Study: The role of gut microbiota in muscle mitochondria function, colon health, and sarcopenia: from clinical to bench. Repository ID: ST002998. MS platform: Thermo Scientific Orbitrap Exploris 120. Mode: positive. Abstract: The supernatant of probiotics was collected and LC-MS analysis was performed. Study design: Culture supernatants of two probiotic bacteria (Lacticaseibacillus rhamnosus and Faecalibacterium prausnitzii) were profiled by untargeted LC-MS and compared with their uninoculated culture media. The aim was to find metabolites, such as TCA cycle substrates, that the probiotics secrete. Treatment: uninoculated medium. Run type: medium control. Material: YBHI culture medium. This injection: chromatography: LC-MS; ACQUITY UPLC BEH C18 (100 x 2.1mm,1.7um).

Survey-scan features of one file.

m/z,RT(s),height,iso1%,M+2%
626.0,206,2.4e7,19,-
708.0,206,2.1e7,18,-
380.0,206,1.7e7,11,-
790.0,206,1.3e7,19,-
872.0,206,1.1e7,17,-
216.0,206,8.5e6,-,-
573.1,206,7.3e6,-,-
954.0,206,7.2e6,23,-
582.5,206,6.8e6,-,-
327.1,206,6.7e6,-,-
491.1,206,6.0e6,-,-
655.1,206,5.9e6,-,-
486.0,206,4.7e6,-,-
404.0,206,4.7e6,-,-
746.5,206,4.4e6,-,-
256.0,206,4.0e6,-,-
541.5,206,4.0e6,-,-
664.5,206,4.0e6,-,-
720.0,206,4.0e6,-,-
245.0,206,4.0e6,-,-
269.0,206,3.4e8,7,1
433.0,206,1.2e8,11,2
105.0,206,1.1e8,2,-
187.0,206,1.0e8,5,-
515.0,206,9.9e7,13,3
351.0,206,8.9e7,9,2
597.0,206,6.6e7,15,4
679.0,206,4.7e7,20,5
761.0,206,3.0e7,23,5
843.0,206,2.3e7,25,6
785.0,206,1.4e7,20,9
568.0,206,1.3e7,14,-
925.0,206,1.1e7,31,9
650.0,206,1.1e7,14,-
732.0,206,8.8e6,17,-
867.0,206,8.3e6,25,-
1007.0,206,7.1e6,39,-
814.0,206,6.9e6,19,-
609.0,206,6.6e6,-,-
527.0,206,5.9e6,-,-
896.0,206,5.7e6,21,-
949.0,206,5.5e6,28,-
691.0,206,4.8e6,-,-
773.0,206,4.0e6,26,-
293.0,207,2.2e7,-,-
539.0,207,1.9e7,17,-
621.0,207,1.7e7,17,-
375.0,207,1.6e7,8,-
457.0,207,1.6e7,-,-
703.0,207,1.6e7,22,-
328.0,208,2.4e7,9,-
227.0,208,1.7e7,-,-
492.0,208,1.3e7,12,-
574.0,208,1.2e7,17,-
410.0,208,1.2e7,9,-
656.0,208,8.7e6,-,-
738.0,208,6.7e6,23,-
176.0,208,4.7e6,-,-
820.1,208,3.9e6,29,-
164.0,208,3.8e7,4,-
246.0,208,8.5e6,-,-
120.1,208,6.5e6,-,-
129.0,209,1.1e7,-,-
184.1,210,4.4e7,7,-
228.1,210,2.0e7,9,20
162.1,211,8.2e7,8,-
305.1,211,5.1e6,-,-
282.2,211,4.0e6,-,-
690.3,212,6.4e6,37,8
274.2,212,4.3e7,10,-
260.2,212,2.3e7,-,-
243.1,212,1.5e7,-,-
585.3,212,1.0e7,29,-
395.2,212,9.4e6,17,-
227.1,212,9.1e6,-,-
668.4,212,9.0e6,33,8
146.1,212,9.0e6,-,-
294.2,212,7.9e6,18,14
371.2,212,4.8e6,-,-
607.3,212,4.7e6,27,-
288.2,213,2.7e7,12,-
1030.5,213,1.1e7,57,17
1008.6,213,1.1e7,55,18
234.1,213,6.6e6,-,-
332.2,213,4.6e6,13,-
256.1,213,4.3e6,-,-
261.1,214,6.7e7,11,1
283.1,214,1.4e7,-,-
129.1,214,8.9e6,5,-
247.1,214,8.3e6,-,-
182.1,214,8.2e6,7,-
561.3,214,6.8e6,-,-
604.3,215,1.5e7,34,8
341.1,215,1.0e7,11,-
385.2,215,4.3e6,18,-
244.1,216,6.3e7,11,-
166.1,216,3.3e7,6,5
319.2,216,1.9e7,12,-
188.0,216,1.5e7,6,4
628.3,216,5.9e6,30,7
650.3,216,5.6e6,29,-
266.1,216,4.4e6,-,-
279.1,216,4.2e6,-,-
230.1,217,2.0e7,11,-
284.1,217,1.5e7,9,-
305.1,217,8.2e6,30,-
755.4,218,1.4e7,38,9
777.4,218,6.5e6,39,11
331.2,218,5.7e6,-,-
348.2,218,4.9e6,15,28
753.4,218,9.9e6,33,-
775.4,218,7.3e6,42,-
614.3,218,5.4e6,32,11
217.1,219,1.2e7,-,-
375.2,219,5.0e6,17,-
455.2,220,4.0e7,22,4
477.2,220,1.7e7,22,4
253.1,220,8.7e6,12,-
361.2,220,4.7e6,-,-
260.2,220,6.0e7,13,-
133.1,220,4.2e7,4,-
106.0,220,3.0e7,-,-
679.4,220,2.7e7,31,7
200.1,220,2.2e7,10,-
104.1,220,2.0e7,-,-
552.3,220,6.9e6,30,7
701.3,220,6.6e6,34,7
87.1,220,5.0e6,-,-
587.3,220,4.5e6,-,-
86.1,220,4.3e6,-,-
317.2,220,4.1e6,-,-
156.1,221,1.0e8,7,-
247.1,221,5.0e7,10,-
229.1,221,2.0e7,-,-
560.3,221,1.4e7,28,7
203.1,221,1.1e7,-,-
642.3,221,1.0e7,35,7
110.1,221,8.0e6,-,-
313.1,221,7.7e6,9,11
269.1,221,5.3e6,-,-
664.3,221,4.0e6,35,-
389.2,222,1.9e7,16,-
571.3,222,5.8e6,-,-
182.1,222,5.8e6,-,-
270.1,222,5.2e6,10,-
516.2,222,1.2e7,26,3
357.2,222,8.6e6,-,-
168.1,222,5.9e6,6,20
855.5,222,5.4e6,40,9
345.2,222,4.4e6,-,-
813.4,223,9.4e6,47,16
146.1,223,8.0e6,8,-
274.2,223,3.9e7,11,1
491.2,223,6.4e6,18,-
233.1,224,1.3e7,10,-
676.8,224,6.7e6,28,-
677.3,224,4.8e6,24,-
346.2,225,7.3e6,-,-
446.2,225,1.8e8,22,3
724.3,225,6.2e6,32,-
258.1,226,7.8e7,-,-
748.4,226,6.3e7,43,13
441.2,226,2.2e7,23,-
526.3,226,1.2e7,24,6
321.1,226,1.0e7,-,-
552.2,226,9.6e6,31,-
160.1,227,1.2e7,8,-
318.2,227,8.5e6,14,-
258.1,227,5.5e8,9,-
280.1,227,2.4e7,8,-
628.3,227,2.2e7,33,-
344.2,227,2.0e7,-,-
601.3,227,9.6e6,24,9
515.2,227,6.2e6,-,-
641.8,228,1.1e7,31,-
334.2,228,5.8e6,19,-
104.1,228,5.2e6,-,-
360.1,229,1.9e7,-,-
365.1,229,1.5e7,15,3
325.1,229,9.6e6,15,-
176.1,229,9.2e6,6,-
642.3,229,7.4e6,18,-
1019.5,229,6.5e6,30,-
1019.0,229,6.0e6,64,16
159.1,229,5.1e6,-,-
189.1,229,5.0e6,-,-
286.1,229,3.8e7,11,-
347.2,229,7.9e6,-,-
214.1,229,5.8e6,9,-
718.4,229,4.4e6,29,-
578.2,230,2.6e7,26,6
361.2,230,2.2e7,15,-
746.4,230,1.6e7,40,-
175.1,230,8.5e6,-,-
229.1,231,5.5e7,9,-
216.1,231,9.6e6,-,-
490.2,231,5.3e6,20,-
130.0,231,3.6e7,5,-
149.1,231,1.2e7,12,-
84.0,231,1.2e7,-,-
102.1,231,1.1e7,-,-
517.3,231,9.8e6,28,-
489.2,231,8.1e6,-,-
630.3,231,5.9e6,35,-
317.2,231,5.7e6,-,-
290.1,232,4.6e6,-,-
485.3,233,9.9e7,25,5
246.2,233,4.0e7,13,-
388.3,233,4.7e6,-,-
357.2,233,1.3e7,19,-
134.0,234,2.3e7,4,-
201.1,234,2.0e7,9,-
249.1,234,1.5e7,10,-
476.2,234,8.2e6,23,9
562.3,234,7.1e6,24,-
226.1,234,5.1e6,-,-
88.0,234,4.7e6,-,-
525.3,235,1.3e8,28,5
320.1,235,1.1e7,12,-
970.0,235,6.2e6,32,-
462.2,235,4.0e6,23,-
383.2,235,1.0e7,-,-
375.2,235,9.3e6,-,-
969.5,235,6.2e6,68,-
417.2,235,5.7e6,16,-
333.2,235,4.4e6,-,-
501.2,236,1.4e7,24,-
231.1,236,4.6e6,13,-
868.4,236,4.6e6,37,13
596.3,237,4.8e7,27,6
218.1,237,2.2e7,-,-
276.2,237,8.3e6,-,-
348.1,237,5.6e6,11,5
258.1,237,9.1e7,12,-
568.8,237,3.6e7,21,-
569.3,237,2.3e7,8,-
1136.7,237,7.2e6,69,21
579.8,237,5.7e6,-,-
219.1,238,3.5e7,9,-
186.1,238,7.0e6,-,-
690.4,239,9.9e6,34,7
285.1,239,5.5e6,-,-
534.3,239,3.9e6,31,14
582.3,239,9.6e7,31,6
611.3,239,4.6e6,40,13
245.1,240,7.0e7,-,-
235.1,240,8.1e6,9,-
336.1,240,7.7e6,11,-
303.2,240,4.5e6,-,-
271.1,240,4.2e6,-,-
706.3,241,1.5e7,38,11
490.2,241,9.8e6,25,5
329.2,241,8.0e6,15,-
272.1,241,5.3e6,9,-
276.1,241,1.4e7,10,-
615.3,241,7.7e6,31,11
856.4,241,7.1e6,43,11
669.4,241,4.8e6,34,-
246.2,242,6.0e7,9,-
389.2,242,2.7e7,20,3
608.3,242,4.5e6,32,-
576.3,243,5.6e7,22,-
576.8,243,3.5e7,10,-
376.2,243,6.5e6,18,-
355.2,243,4.5e6,-,-
716.3,243,5.2e6,37,13
231.1,243,4.4e6,8,-
230.1,244,1.3e7,-,-
286.1,244,8.7e6,16,9
561.2,244,6.5e6,27,6
190.1,245,1.2e7,10,-
653.4,245,1.6e7,31,8
248.2,245,7.4e6,11,5
262.1,245,7.1e6,11,4
611.3,245,6.0e6,-,-
611.8,245,4.0e6,13,-
646.3,246,1.7e7,35,9
632.3,246,4.8e6,32,9
243.0,246,4.3e6,-,-
244.1,247,9.7e6,-,-
381.1,247,5.2e6,-,-
465.2,247,4.7e6,21,-
373.2,247,1.5e7,-,-
258.1,247,1.4e7,-,-
532.2,247,5.7e6,25,12
764.4,248,8.1e6,42,16
594.2,248,4.1e6,25,-
386.2,249,4.5e7,19,3
477.2,249,6.9e6,20,-
415.2,250,5.3e6,19,6
657.3,252,1.3e7,33,8
218.1,253,6.1e7,10,-
248.2,253,1.6e7,11,-
285.2,253,6.4e6,20,-
234.1,253,1.1e7,9,-
551.2,253,4.3e6,23,6
471.3,254,2.4e7,22,4
387.2,254,5.8e6,19,-
232.1,255,9.4e6,8,-
303.2,255,1.9e7,-,-
216.1,255,1.1e7,10,-
644.3,255,1.1e7,33,-
261.2,255,4.8e6,-,-
408.2,255,4.0e6,18,-
476.2,256,1.9e7,22,4
349.2,256,4.5e6,15,-
457.3,256,4.5e6,25,-
620.3,257,8.2e6,28,6
271.2,257,4.5e6,-,-
277.1,257,1.9e7,11,1
577.2,257,1.1e7,27,5
886.4,257,5.5e6,45,14
347.2,257,3.9e6,-,-
304.2,259,8.8e6,16,2
259.1,259,5.1e6,12,-
263.1,260,7.9e6,10,-
462.2,261,4.5e7,22,4
276.2,261,2.0e7,-,-
272.2,261,9.0e6,11,-
380.2,261,3.9e6,16,-
748.4,261,1.0e7,31,7
519.2,262,1.9e7,23,6
247.1,262,1.7e7,10,4
243.1,262,5.9e6,-,-
204.1,263,4.6e6,-,-
284.2,263,4.4e6,-,-
337.2,264,8.4e6,12,2
377.1,268,8.8e6,15,2
427.1,269,5.2e6,15,9
675.3,270,2.5e7,31,7
244.2,273,8.8e6,12,-
184.1,275,8.3e6,5,-
522.2,277,5.9e6,20,-
266.2,277,6.5e6,13,-
499.2,279,5.3e6,21,-
203.1,280,4.8e6,8,-
309.2,285,1.1e7,12,2
442.7,286,4.1e6,17,-
175.1,286,2.1e8,-,-
175.1,288,6.2e8,6,-
349.2,288,1.0e7,17,-
158.1,288,5.5e6,-,-
147.1,291,1.3e8,16,-
147.1,292,3.6e8,6,-
130.1,292,7.5e7,6,-
84.1,292,1.5e7,4,-
129.1,292,4.6e6,-,-
189.2,295,4.2e7,9,-
147.1,298,4.1e7,-,-
147.1,300,1.5e7,-,-
270.2,300,5.1e6,-,-
373.2,302,1.6e7,18,2
246.2,302,5.5e6,12,-
357.2,304,2.8e7,18,2
151.6,308,1.6e7,-,-
151.6,310,3.8e7,1,-
152.1,310,6.2e6,1,1
175.1,317,2.6e7,-,-
175.1,330,7.7e6,-,-
